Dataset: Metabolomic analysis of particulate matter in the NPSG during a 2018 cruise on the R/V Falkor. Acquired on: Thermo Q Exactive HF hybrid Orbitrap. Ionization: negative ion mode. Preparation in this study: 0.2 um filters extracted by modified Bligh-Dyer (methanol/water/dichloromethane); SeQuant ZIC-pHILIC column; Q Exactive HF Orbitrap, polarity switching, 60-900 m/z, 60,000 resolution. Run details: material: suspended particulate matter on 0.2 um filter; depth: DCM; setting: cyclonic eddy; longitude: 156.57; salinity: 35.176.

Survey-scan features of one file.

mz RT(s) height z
166.957 306 1.6e5 -
239.092 307 9.0e4 -
82.040 308 5.8e5 -
138.066 308 1.5e5 -
153.091 308 9.2e4 -
147.066 309 1.1e5 -
60.957 310 2.2e5 -
227.336 311 1.9e5 -
231.124 311 1.5e5 -
60.974 312 1.9e5 -
61.009 312 1.6e5 -
61.010 312 1.6e5 -
117.018 312 8.3e4 -
130.086 313 2.0e5 -
165.018 313 1.1e5 -
203.056 313 1.1e5 -
225.113 314 1.3e5 -
562.875 314 1.1e5 -
365.182 314 9.4e4 -
111.019 316 1.7e5 -
166.957 317 1.4e5 -
72.008 318 8.0e4 -
171.067 319 3.8e5 -
144.056 319 1.8e5 -
134.071 319 1.5e5 -
139.075 319 1.4e5 -
239.140 319 1.3e5 -
96.959 319 1.3e5 -
203.056 319 1.1e5 -
121.040 319 1.0e5 -
183.066 319 8.9e4 -
393.214 319 8.7e4 -
65.013 320 5.9e5 -
105.045 320 4.6e5 -
120.056 320 4.5e5 -
92.024 320 4.2e5 -
82.029 320 4.2e5 -
148.051 320 4.1e5 -
121.051 320 3.9e5 -
136.051 320 3.6e5 -
81.045 320 3.5e5 -
163.062 320 3.5e5 -
107.024 320 3.1e5 -
130.040 320 3.1e5 -
133.051 320 3.0e5 -
131.035 320 3.0e5 -
150.066 320 3.0e5 -
123.055 320 2.9e5 -
186.078 320 2.7e5 -
111.055 320 2.6e5 -
118.040 320 2.6e5 -
122.035 320 2.5e5 -
124.051 320 2.1e5 -
99.019 320 1.8e5 -
108.019 320 1.8e5 -
146.071 320 1.7e5 -
96.055 320 1.6e5 -
60.974 320 1.6e5 -
213.089 320 1.5e5 -
108.056 320 1.3e5 -
90.009 320 1.3e5 -
166.050 320 1.1e5 -
125.060 320 1.1e5 -
82.040 321 6.1e5 -
110.035 321 2.8e5 -
61.009 321 1.9e5 -
125.899 321 1.2e5 -
215.129 321 1.1e5 -
150.055 321 1.1e5 -
255.124 321 1.0e5 -
125.035 321 9.4e4 -
68.013 322 4.0e5 -
93.008 322 1.8e5 -
290.133 322 1.5e5 -
124.998 322 1.4e5 -
205.159 322 1.1e5 -
107.037 322 1.0e5 -
471.943 323 2.0e5 -
74.024 323 1.6e5 -
283.119 323 9.1e4 -
115.033 323 1.3e5 -
96.984 323 8.2e4 -
227.201 324 2.1e5 -
189.113 324 1.4e5 -
255.088 324 1.3e5 -
211.097 324 9.3e4 -
228.932 325 1.3e5 -
60.869 326 6.1e5 -
61.004 326 2.6e5 -
215.165 326 1.9e5 -
257.939 326 1.3e5 -
158.007 328 1.5e5 -
169.086 328 1.3e5 -
325.184 328 1.1e5 -
185.118 328 1.1e5 -
303.145 329 2.1e5 -
61.009 329 1.4e5 -
61.027 330 2.7e5 -
260.122 330 1.4e5 -
166.050 330 1.2e5 -
